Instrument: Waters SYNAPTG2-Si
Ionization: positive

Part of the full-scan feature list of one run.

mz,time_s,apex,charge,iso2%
284.113,131,1.4e4,1,-
357.161,133,3.5e4,2,-
238.444,133,1.9e4,3,-
289.141,136,5.5e4,1,2
289.142,151,1.2e5,1,2
127.086,151,2.2e4,1,-
109.076,151,1.4e4,1,-
414.054,161,2.2e4,1,12
126.066,162,9.4e4,1,1
258.110,163,6.1e4,1,-
289.142,168,1.8e4,1,2
130.158,170,1.5e4,1,-
302.145,172,1.5e5,1,1
301.149,173,3.5e5,-,-
150.078,177,7.9e4,1,-
283.125,177,6.5e4,-,-
152.073,181,1.9e5,1,1
170.085,181,1.9e5,-,-
134.060,181,1.8e5,1,-
171.085,181,4.0e4,1,-
124.075,181,3.0e4,1,-
158.155,181,1.5e4,1,-
413.056,186,1.3e4,-,-
414.054,187,5.5e4,1,11
272.137,197,8.7e4,1,-
357.161,200,3.0e4,2,-
263.147,200,2.1e4,1,-
238.444,200,1.8e4,3,-
335.078,206,8.7e4,-,-
337.077,206,7.0e4,-,-
202.181,206,6.4e4,1,1
338.073,206,3.7e4,1,2
463.195,218,1.2e5,1,3
378.123,225,7.6e4,1,9
377.125,225,1.5e4,-,-
474.020,227,4.6e4,1,13
388.179,248,3.6e4,2,-
259.121,248,2.3e4,3,-
263.146,248,1.7e4,1,-
129.102,254,3.2e4,1,-
258.104,258,3.6e5,-,-
143.118,258,3.8e4,1,-
257.104,259,2.1e5,-,-
259.101,259,1.9e5,-,-
240.087,259,1.2e5,-,-
260.096,259,7.3e4,1,-
230.085,259,3.2e4,1,2
196.079,259,2.7e4,1,5
239.091,259,2.5e4,-,-
214.090,259,2.4e4,1,3
241.088,259,1.7e4,-,-
283.130,267,2.2e4,1,-
400.169,275,2.0e4,2,-
400.419,275,1.9e4,-,-
178.123,275,1.8e4,1,-
272.114,277,1.2e5,-,-
271.117,277,3.1e4,-,-
370.417,280,3.0e4,2,-
384.689,281,2.7e5,-,-
263.150,281,1.8e5,-,-
385.186,281,1.7e5,-,-
176.092,281,1.0e5,1,1
377.179,281,9.9e4,1,2
276.639,281,9.9e4,2,-
144.081,281,6.9e4,-,-
257.125,281,6.6e4,-,-
385.682,281,6.4e4,1,-
331.130,281,5.3e4,1,2
290.124,281,5.0e4,-,-
253.612,281,4.5e4,2,-
132.076,281,4.0e4,-,-
488.206,281,3.3e4,1,-
320.152,281,2.8e4,2,-
232.451,281,2.7e4,3,-
348.174,281,2.6e4,2,-
291.150,281,2.6e4,2,-
264.150,281,2.6e4,1,-
297.138,281,2.6e4,2,-
257.457,281,2.0e4,-,-
406.207,281,1.8e4,1,-
370.669,281,1.8e4,-,-
130.065,281,1.7e4,1,-
593.270,281,1.6e4,1,-
246.120,281,1.6e4,1,-
188.071,281,1.6e4,-,-
384.910,281,1.5e4,-,-
552.266,281,1.4e4,1,-
242.125,281,1.3e4,3,-
313.121,281,1.3e4,-,-
314.106,281,1.3e4,1,-
284.100,282,1.3e5,1,-
294.098,283,1.6e4,1,9
333.166,283,1.5e4,1,-
389.959,284,1.2e4,-,-
276.145,286,8.8e4,-,-
294.157,286,5.2e4,1,1
143.118,288,7.9e4,1,-
290.173,289,1.2e4,-,-
388.179,291,3.4e4,-,-
259.120,291,1.7e4,-,-
